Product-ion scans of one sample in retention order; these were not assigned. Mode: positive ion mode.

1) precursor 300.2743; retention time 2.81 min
```text
300.2787: 999
162.9740: 191
240.9869: 87
263.7293: 83
180.9819: 73
235.1686: 71
257.2509: 66
274.9100: 56
72.9348: 55
121.1042: 55
```

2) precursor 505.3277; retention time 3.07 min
```text
505.3328: 999
502.4557: 104
456.2710: 101
491.8621: 88
351.8907: 86
234.0818: 83
502.2981: 83
367.8942: 82
241.1313: 80
500.3954: 80
```

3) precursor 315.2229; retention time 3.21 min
```text
315.2258: 999
313.1517: 97
167.0750: 75
162.0153: 71
151.1686: 70
153.0882: 66
313.2057: 66
286.8836: 65
94.0701: 61
284.2369: 58
```

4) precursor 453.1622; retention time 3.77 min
```text
453.1668: 999
267.1946: 40
451.2298: 36
425.2208: 36
252.1172: 34
414.2772: 34
382.3297: 33
419.1728: 33
400.7386: 31
341.2292: 31
```

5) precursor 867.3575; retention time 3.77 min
```text
453.1664: 999
454.1696: 488
455.1687: 126
438.8715: 68
437.1947: 60
805.2482: 58
826.2052: 51
529.1344: 49
439.1995: 47
793.2079: 47
```

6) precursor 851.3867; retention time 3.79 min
```text
437.1941: 999
438.1985: 238
439.1970: 129
376.2519: 37
339.1952: 34
758.7700: 32
437.2798: 31
758.4083: 31
808.0961: 30
719.9832: 29
```

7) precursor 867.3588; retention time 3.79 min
```text
453.1664: 999
454.1689: 527
437.1832: 191
455.1630: 105
438.2000: 99
456.1886: 77
312.8883: 66
747.3176: 63
729.2566: 62
808.9337: 53
```

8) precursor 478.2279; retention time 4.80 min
```text
478.2331: 999
295.2022: 46
257.2649: 41
300.9333: 37
366.9103: 37
475.1854: 37
343.2204: 36
345.1699: 34
253.0973: 33
404.8600: 33
```

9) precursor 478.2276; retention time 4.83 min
```text
478.2342: 999
217.1007: 10
475.0252: 9
435.9450: 9
375.7425: 9
226.9094: 8
388.8753: 8
352.8664: 8
395.8568: 8
352.1938: 7
```

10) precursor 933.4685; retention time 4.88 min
```text
478.2310: 999
480.2338: 350
479.2375: 252
481.2317: 109
165.1284: 37
478.4185: 35
849.2092: 33
482.2367: 30
663.1565: 29
277.0128: 29
```

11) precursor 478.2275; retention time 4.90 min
```text
478.2346: 999
476.2206: 5
```

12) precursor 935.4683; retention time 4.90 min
```text
478.2313: 999
479.2375: 340
480.2321: 264
481.2298: 145
482.2385: 46
727.6562: 38
260.1913: 38
172.8325: 36
874.2552: 34
244.8203: 33
```

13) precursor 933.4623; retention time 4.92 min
```text
478.2325: 999
480.2325: 372
479.2360: 351
481.2361: 138
753.7415: 22
```

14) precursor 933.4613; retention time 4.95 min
```text
478.2331: 999
480.2292: 389
479.2370: 228
481.2342: 81
482.2399: 29
```

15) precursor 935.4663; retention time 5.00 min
```text
478.2326: 999
480.2286: 320
479.2365: 284
481.2315: 180
479.2810: 74
480.3540: 53
844.7798: 47
315.0821: 46
808.7307: 44
443.2643: 39
```

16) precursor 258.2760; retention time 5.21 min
```text
258.2785: 999
256.2647: 144
236.9165: 87
153.0516: 82
189.1676: 82
245.1038: 76
250.9901: 76
212.1646: 75
238.1311: 73
242.1094: 70
```

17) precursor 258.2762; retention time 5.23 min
```text
258.2787: 999
192.0185: 87
243.0922: 87
153.1379: 84
191.2031: 82
226.0620: 82
240.0632: 75
242.1022: 75
109.0774: 70
219.9340: 70
```

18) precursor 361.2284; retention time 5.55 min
```text
315.0933: 999
244.1270: 979
166.9267: 958
258.8578: 958
215.1293: 938
359.2093: 938
226.9520: 897
281.1331: 897
212.8963: 877
158.9626: 856
```

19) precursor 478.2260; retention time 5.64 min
```text
276.0766: 999
169.0428: 889
254.0936: 339
278.0721: 326
370.8721: 237
313.9642: 216
171.0488: 207
434.1244: 207
249.9296: 203
402.1833: 203
```

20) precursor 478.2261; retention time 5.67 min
```text
276.0757: 999
169.0425: 699
254.0935: 572
278.0722: 460
256.0931: 366
170.0421: 216
476.2185: 209
277.0814: 203
133.8344: 199
404.4614: 193
```

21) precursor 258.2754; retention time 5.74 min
```text
256.3019: 999
256.2671: 322
239.1463: 199
123.1170: 193
249.0743: 184
183.9668: 174
235.0095: 165
190.0521: 162
165.1291: 159
133.0848: 153
```

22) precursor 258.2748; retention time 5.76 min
```text
258.2787: 999
256.3015: 170
256.2602: 120
107.0728: 99
183.2037: 90
207.1811: 80
163.1479: 79
167.0553: 79
161.1332: 77
187.0569: 76
```

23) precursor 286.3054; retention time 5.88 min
```text
284.2938: 999
263.9422: 824
284.3358: 737
224.0383: 712
121.0194: 649
161.0273: 637
197.1423: 624
270.2357: 624
111.1200: 600
150.9786: 600
```

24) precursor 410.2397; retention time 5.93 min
```text
378.2186: 999
380.2183: 400
410.2447: 301
379.2260: 252
172.0523: 220
155.0227: 197
371.1653: 142
380.3211: 119
387.2258: 119
157.0228: 99
```

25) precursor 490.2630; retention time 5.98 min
```text
490.2696: 999
288.9243: 208
444.0617: 92
356.9541: 83
401.1698: 81
183.8778: 76
239.1525: 76
447.9368: 76
236.2743: 75
262.9214: 75
```

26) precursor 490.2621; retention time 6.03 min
```text
288.9188: 999
455.2882: 865
256.9916: 621
459.2707: 609
219.1058: 597
247.1278: 597
442.2098: 597
426.2987: 585
183.1390: 560
487.2896: 560
```

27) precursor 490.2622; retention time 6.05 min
```text
183.0339: 999
194.1241: 892
288.1576: 812
218.9230: 759
229.1036: 720
487.2755: 706
275.9646: 679
335.0521: 666
402.2384: 666
428.8733: 639
```

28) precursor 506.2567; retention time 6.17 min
```text
441.2604: 999
382.4086: 982
481.0274: 946
301.9124: 929
287.1416: 912
402.8300: 912
471.8399: 912
447.8403: 894
171.0663: 876
313.2592: 876
```

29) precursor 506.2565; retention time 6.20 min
```text
504.2415: 999
363.8190: 690
165.0550: 639
289.1516: 515
444.2231: 515
471.2649: 505
302.0922: 494
338.1159: 494
448.2403: 474
169.0445: 463
```

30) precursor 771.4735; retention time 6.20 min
```text
771.4849: 999
767.5267: 55
200.1027: 54
734.3737: 51
735.9332: 51
769.6495: 50
318.8600: 48
694.8013: 45
107.9644: 44
508.2684: 44
```

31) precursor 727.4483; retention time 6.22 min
```text
727.4587: 999
215.0974: 30
158.9655: 29
724.4990: 29
226.9611: 26
133.0849: 25
637.8015: 25
300.1099: 25
330.9233: 24
600.7440: 24
```

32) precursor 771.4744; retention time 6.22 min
```text
395.9254: 999
147.0835: 871
294.9264: 871
158.9705: 757
322.9170: 742
498.8897: 693
659.8936: 677
728.8882: 677
767.5079: 677
335.0707: 661
```

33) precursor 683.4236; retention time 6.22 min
```text
683.4324: 999
147.0020: 60
664.2668: 54
581.7760: 50
679.4534: 50
265.1950: 49
597.3152: 46
480.9180: 45
287.1448: 44
599.8726: 44
```

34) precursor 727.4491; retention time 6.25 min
```text
727.4578: 999
723.5012: 67
243.9405: 55
158.9680: 40
226.9530: 36
652.9485: 33
337.0845: 32
444.9218: 30
660.0057: 30
670.4154: 28
```

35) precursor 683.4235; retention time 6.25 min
```text
683.4335: 999
597.3306: 41
679.4927: 35
394.1966: 34
460.8758: 31
510.9323: 29
391.1953: 26
177.0948: 24
232.0988: 24
669.3954: 24
```

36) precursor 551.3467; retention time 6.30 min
```text
466.2512: 999
299.3660: 749
486.8681: 721
287.1426: 707
548.8460: 652
228.1352: 638
496.2710: 624
279.2014: 597
360.8531: 569
484.2587: 541
```

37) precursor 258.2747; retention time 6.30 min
```text
150.1363: 999
53.0753: 916
256.2680: 895
59.0213: 853
240.0585: 832
182.9616: 791
200.1142: 770
235.1501: 770
181.1624: 728
196.9902: 728
```

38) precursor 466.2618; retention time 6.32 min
```text
466.2680: 999
463.3119: 98
464.3033: 51
268.8896: 46
237.9507: 46
463.7839: 45
230.0909: 42
322.9206: 42
435.2403: 40
376.2532: 38
```

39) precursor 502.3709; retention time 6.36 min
```text
485.3505: 999
166.0999: 686
161.0602: 614
173.0789: 614
188.0629: 590
434.2340: 590
446.2517: 590
359.2072: 554
406.9708: 554
174.0912: 541
```

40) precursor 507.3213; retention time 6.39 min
```text
507.3281: 999
504.2473: 89
421.2181: 77
164.1055: 64
448.2592: 51
450.2547: 45
505.2482: 43
166.0843: 38
504.3496: 28
415.4696: 26
```

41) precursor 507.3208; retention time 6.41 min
```text
505.2516: 999
504.2485: 913
421.2163: 159
155.0638: 93
259.1097: 92
448.2552: 81
451.2527: 81
218.1288: 70
381.1933: 70
473.8430: 69
```

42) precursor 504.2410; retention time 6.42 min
```text
504.2473: 999
448.2502: 130
485.3493: 77
502.3733: 55
496.2923: 53
301.1702: 47
442.3018: 45
169.0185: 42
350.6613: 41
329.2454: 39
```

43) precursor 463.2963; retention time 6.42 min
```text
463.3017: 999
327.9286: 113
271.9723: 91
111.0507: 78
199.0999: 72
156.0804: 70
188.0572: 66
416.9882: 66
192.9963: 63
393.4698: 63
```

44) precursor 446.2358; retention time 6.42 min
```text
446.2422: 999
243.1236: 92
402.9414: 92
443.2902: 83
232.9241: 81
359.2400: 81
396.2420: 81
173.0501: 77
427.2841: 77
172.0306: 74
```

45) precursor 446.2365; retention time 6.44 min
```text
446.2416: 999
361.2149: 56
141.1588: 53
387.0763: 52
386.2466: 51
260.1979: 50
358.2857: 49
394.2576: 48
369.0144: 46
396.2453: 46
```

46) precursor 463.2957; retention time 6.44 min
```text
463.3009: 999
156.0802: 88
337.1634: 85
389.0012: 62
415.8909: 57
153.9319: 47
392.2187: 47
215.0793: 46
417.9064: 46
142.0614: 45
```

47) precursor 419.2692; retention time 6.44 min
```text
214.9188: 999
281.1426: 999
333.1728: 944
417.2110: 944
402.0863: 925
416.3131: 814
294.1333: 740
337.1679: 740
341.9022: 740
417.2513: 703
```

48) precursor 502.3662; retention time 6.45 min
```text
485.3478: 999
359.1979: 246
451.2589: 227
487.3716: 200
441.2595: 191
444.2330: 184
271.1519: 181
277.1259: 171
203.1145: 164
445.2442: 161
```

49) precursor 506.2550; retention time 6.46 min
```text
504.2494: 999
```

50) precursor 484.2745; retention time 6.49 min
```text
452.2561: 999
454.2528: 290
453.2609: 213
200.0477: 80
218.0578: 66
455.2543: 65
450.2387: 64
451.2377: 46
183.0217: 42
164.0710: 36
```

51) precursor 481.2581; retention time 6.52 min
```text
452.2559: 999
453.2542: 217
155.0223: 182
200.0446: 167
450.2422: 135
145.0034: 112
314.1117: 102
218.0571: 92
95.0865: 89
151.1471: 85
```

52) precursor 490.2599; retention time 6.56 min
```text
373.3817: 999
488.3676: 967
247.1615: 918
442.0500: 886
383.1628: 870
488.3210: 822
288.9218: 806
367.2159: 774
458.1062: 774
175.0321: 757
```

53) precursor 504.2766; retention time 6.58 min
```text
504.2824: 999
465.1616: 83
374.4092: 66
324.9077: 63
501.3007: 61
247.2022: 52
432.9834: 49
382.2245: 48
470.2705: 46
497.3206: 46
```

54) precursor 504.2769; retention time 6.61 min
```text
124.0814: 999
120.9841: 946
347.2552: 946
485.3526: 946
335.7515: 928
150.0943: 911
156.9292: 911
247.1302: 893
318.1559: 841
469.3258: 806
```

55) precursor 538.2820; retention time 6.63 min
```text
436.2545: 999
437.2626: 554
226.9500: 438
336.9276: 380
200.9228: 367
480.8745: 361
188.1010: 329
165.0883: 316
507.4970: 316
355.8835: 309
```

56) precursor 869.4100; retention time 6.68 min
```text
446.2054: 999
448.2074: 246
447.2113: 161
449.2101: 120
817.7215: 72
561.2511: 71
519.2836: 65
673.8254: 65
376.1948: 63
666.3964: 58
```

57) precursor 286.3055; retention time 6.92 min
```text
284.3318: 999
220.9347: 167
159.1258: 159
229.1082: 147
102.9758: 136
209.1270: 136
226.9136: 128
113.9662: 125
185.0161: 125
188.9731: 122
```

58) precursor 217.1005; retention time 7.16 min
```text
217.1040: 999
215.0891: 73
215.1282: 67
160.9898: 56
199.9934: 56
201.0276: 53
```

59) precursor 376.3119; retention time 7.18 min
```text
78.0620: 999
189.0637: 863
374.2040: 742
285.1563: 681
374.1481: 681
291.1664: 666
243.0099: 590
333.2097: 590
202.9740: 560
259.2405: 560
```

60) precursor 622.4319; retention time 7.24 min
```text
324.2542: 999
264.2248: 250
325.2618: 221
265.2359: 138
273.1360: 75
432.8444: 72
271.0809: 70
599.1036: 70
605.4383: 70
619.3593: 70
```

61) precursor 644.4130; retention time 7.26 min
```text
431.3232: 999
419.2884: 901
475.3144: 354
432.3291: 255
420.2915: 212
476.3199: 109
626.4134: 76
457.3122: 69
433.3337: 64
264.2307: 44
```

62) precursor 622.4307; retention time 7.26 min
```text
324.2533: 999
325.2567: 163
264.2349: 128
286.9128: 89
620.4401: 86
534.8195: 62
619.3890: 61
190.1597: 56
577.2881: 56
620.7939: 53
```

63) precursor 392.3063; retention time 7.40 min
```text
250.1788: 999
221.1723: 796
374.2984: 640
222.1792: 396
375.3046: 391
178.1172: 382
236.1597: 304
249.2099: 304
278.1020: 285
390.2572: 272
```

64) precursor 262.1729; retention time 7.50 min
```text
244.0750: 999
101.0042: 897
260.1222: 897
259.2820: 779
132.9797: 762
237.1109: 745
247.1722: 745
201.0475: 728
218.9210: 728
208.9024: 711
```

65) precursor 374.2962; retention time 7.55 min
```text
347.0524: 999
151.0741: 959
188.1121: 939
204.9146: 859
305.2032: 859
355.3245: 859
339.0793: 840
372.2762: 840
309.9044: 819
305.9024: 799
```

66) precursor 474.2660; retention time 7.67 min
```text
438.2942: 999
303.1003: 939
459.2780: 939
266.3182: 833
421.1283: 833
376.9106: 772
472.3900: 742
197.9833: 697
258.9838: 681
409.1546: 681
```

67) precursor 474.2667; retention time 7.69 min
```text
296.3197: 999
270.9843: 951
435.0211: 919
226.9586: 825
236.9269: 793
356.2484: 777
408.8606: 777
426.9480: 761
345.2348: 745
265.0011: 729
```

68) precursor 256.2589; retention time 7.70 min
```text
199.1667: 999
158.9332: 813
141.1618: 796
133.0943: 762
195.9124: 762
189.9346: 745
240.2684: 694
185.0405: 661
194.9677: 661
```

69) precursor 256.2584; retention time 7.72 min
```text
175.9797: 999
254.2441: 932
185.0191: 916
167.1486: 900
148.1195: 849
167.1795: 849
234.9341: 816
139.0747: 766
213.9263: 766
207.1748: 749
```

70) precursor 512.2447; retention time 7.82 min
```text
512.2510: 999
510.5596: 100
441.9180: 81
271.1301: 77
493.5529: 74
310.8760: 72
158.9633: 71
168.0552: 69
434.2825: 65
448.2917: 65
```

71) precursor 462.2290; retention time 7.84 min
```text
247.0778: 999
270.9824: 821
337.0265: 821
436.2252: 757
177.1136: 709
194.0792: 709
183.9995: 693
168.1118: 644
401.1622: 628
438.8354: 628
```

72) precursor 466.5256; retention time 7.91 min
```text
463.2954: 999
464.7704: 790
463.7840: 729
226.9492: 677
265.9613: 565
391.9006: 530
201.9595: 469
435.3194: 434
389.2575: 426
327.9312: 417
```

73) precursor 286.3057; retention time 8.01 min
```text
284.3285: 999
284.2926: 793
240.2346: 626
220.9356: 523
215.0547: 495
216.9230: 448
217.1869: 430
255.0911: 420
270.9009: 420
249.1849: 401
```

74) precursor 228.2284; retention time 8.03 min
```text
160.9696: 999
181.9538: 960
163.9403: 940
166.9684: 940
162.0116: 901
199.0939: 901
222.1513: 882
196.0420: 862
97.9691: 804
186.9868: 804
```

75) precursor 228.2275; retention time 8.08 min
```text
163.9401: 999
128.9517: 825
212.1454: 586
166.1644: 559
80.9400: 504
105.9598: 504
112.9783: 476
145.9498: 476
117.0053: 467
203.1467: 440
```

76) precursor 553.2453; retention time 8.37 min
```text
551.3550: 999
550.6289: 541
419.1870: 473
551.2836: 383
338.1538: 361
488.8911: 345
425.8387: 323
425.8921: 323
492.5628: 323
493.5402: 323
```

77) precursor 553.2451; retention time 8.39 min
```text
551.3563: 999
551.2953: 387
419.1847: 197
200.9572: 191
550.6484: 191
360.2303: 172
227.9583: 163
121.0241: 138
551.6300: 138
347.8990: 135
```

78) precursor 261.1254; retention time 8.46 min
```text
259.1171: 999
259.2794: 713
171.1839: 533
200.1174: 475
203.1100: 451
258.2799: 426
204.9920: 410
145.0161: 401
217.8623: 401
259.1645: 401
```

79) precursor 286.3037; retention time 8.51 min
```text
284.3289: 999
144.1045: 591
111.1204: 491
217.1227: 416
220.9406: 391
229.1951: 391
241.1952: 383
268.3002: 383
239.1627: 367
109.1051: 341
```

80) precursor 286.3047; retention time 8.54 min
```text
284.3045: 999
284.3320: 813
175.1542: 639
97.1023: 616
215.0922: 604
284.1622: 593
284.2192: 581
261.1151: 569
280.0573: 569
184.8864: 558
```

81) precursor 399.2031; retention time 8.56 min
```text
397.2588: 999
226.9591: 864
311.2945: 675
223.0157: 648
397.2945: 635
230.1001: 621
195.0710: 581
332.9416: 567
397.1834: 567
258.8787: 554
```

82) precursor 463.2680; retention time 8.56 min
```text
140.9352: 999
257.1492: 963
268.8972: 854
407.1933: 836
365.6907: 818
270.3089: 763
461.2669: 763
226.9531: 745
85.9501: 708
242.2846: 708
```

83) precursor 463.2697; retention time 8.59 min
```text
433.2318: 999
187.1046: 879
453.2884: 827
215.0988: 792
242.2913: 757
142.0576: 741
315.1026: 723
383.3456: 672
427.1021: 672
430.9069: 672
```

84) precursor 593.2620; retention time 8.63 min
```text
533.2525: 999
217.1053: 392
354.9882: 371
590.7898: 357
478.7621: 350
505.2150: 343
506.2714: 343
590.3932: 343
353.9091: 321
431.1868: 321
```

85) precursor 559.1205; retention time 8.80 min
```text
301.2078: 999
517.1387: 596
288.9184: 561
525.3309: 500
180.1090: 491
528.3275: 429
474.4301: 421
556.2484: 412
356.9180: 403
362.9326: 403
```

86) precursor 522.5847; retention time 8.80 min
```text
254.1388: 999
452.3003: 999
345.8791: 833
483.2095: 796
396.1209: 722
362.9288: 666
271.3175: 648
435.1547: 648
519.5039: 648
520.4063: 648
```

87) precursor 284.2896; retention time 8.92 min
```text
235.9330: 999
228.9454: 913
260.1132: 878
282.2849: 878
282.7253: 861
263.8983: 810
100.0784: 792
102.0934: 775
265.2573: 775
244.0724: 758
```

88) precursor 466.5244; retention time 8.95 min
```text
242.2897: 999
370.8773: 466
185.1493: 440
363.2895: 432
464.2708: 423
328.9474: 415
243.9417: 398
240.8741: 372
262.9292: 364
299.9665: 356
```

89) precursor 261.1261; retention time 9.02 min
```text
177.0929: 999
135.0024: 737
137.1079: 737
218.2590: 655
259.1135: 655
258.2800: 606
129.9857: 589
179.9087: 589
259.2850: 557
259.0991: 541
```

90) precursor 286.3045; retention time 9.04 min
```text
284.2924: 999
284.3320: 688
251.2469: 547
268.2052: 509
240.1297: 500
267.2673: 500
264.9072: 490
173.1553: 472
125.0349: 452
220.9366: 452
```

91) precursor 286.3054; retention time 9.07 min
```text
284.3273: 999
284.2926: 585
241.1890: 371
158.9695: 364
243.1309: 314
284.2194: 314
243.8824: 300
222.0744: 285
269.2921: 278
141.1644: 271
```

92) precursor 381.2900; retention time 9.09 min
```text
109.1006: 999
185.0114: 406
365.3487: 406
110.1117: 398
135.0466: 389
232.8710: 381
243.9439: 381
166.0880: 373
188.0147: 356
335.8564: 356
```

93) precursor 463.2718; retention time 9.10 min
```text
463.2780: 999
332.1537: 331
270.3114: 303
231.0130: 275
329.9340: 275
461.3915: 270
393.2102: 264
340.2290: 258
149.0246: 247
181.0508: 247
```

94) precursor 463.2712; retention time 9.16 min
```text
381.3167: 999
242.2852: 707
428.2200: 692
373.2030: 676
225.0440: 645
316.1940: 584
461.6553: 569
259.9393: 553
442.1570: 553
217.1020: 538
```

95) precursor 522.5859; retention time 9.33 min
```text
216.9328: 999
270.3260: 868
385.2321: 786
519.2112: 770
423.3674: 753
455.2843: 753
456.8418: 753
507.8365: 753
298.3492: 737
386.2540: 737
```

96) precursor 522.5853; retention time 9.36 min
```text
184.8849: 999
174.0894: 822
432.0677: 771
479.2644: 708
355.1688: 695
479.2982: 683
485.8034: 594
247.1695: 582
317.9027: 569
252.8748: 556
```

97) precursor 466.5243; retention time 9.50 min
```text
463.7800: 999
464.2709: 854
464.3062: 607
463.2754: 569
464.5123: 430
464.7793: 348
156.0762: 310
375.2168: 285
343.1272: 272
226.9500: 266
```

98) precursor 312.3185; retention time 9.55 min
```text
310.3160: 999
184.8869: 768
204.1869: 546
224.2601: 518
284.9888: 481
310.3546: 481
221.1446: 463
271.2721: 453
242.2849: 444
286.1760: 444
```

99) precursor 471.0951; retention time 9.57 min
```text
172.1148: 999
469.2882: 662
116.0538: 649
265.9621: 539
468.3004: 371
468.5375: 329
173.1262: 282
317.2179: 274
286.0348: 261
469.3902: 253
```

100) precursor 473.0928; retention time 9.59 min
```text
471.1028: 999
172.1155: 308
128.1430: 108
200.9518: 105
471.2660: 98
471.3216: 97
265.9637: 95
471.2812: 93
286.0352: 85
116.0519: 83
```

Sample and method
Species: Cyanobacteria
Instrument: maXis
Preparation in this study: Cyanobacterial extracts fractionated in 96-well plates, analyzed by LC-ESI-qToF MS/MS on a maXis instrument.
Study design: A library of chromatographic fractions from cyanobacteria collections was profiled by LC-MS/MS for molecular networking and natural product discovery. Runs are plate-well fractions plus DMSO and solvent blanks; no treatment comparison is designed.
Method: LC-ESI-qToF MS/MS, maXis
Study: Cyanobacteria
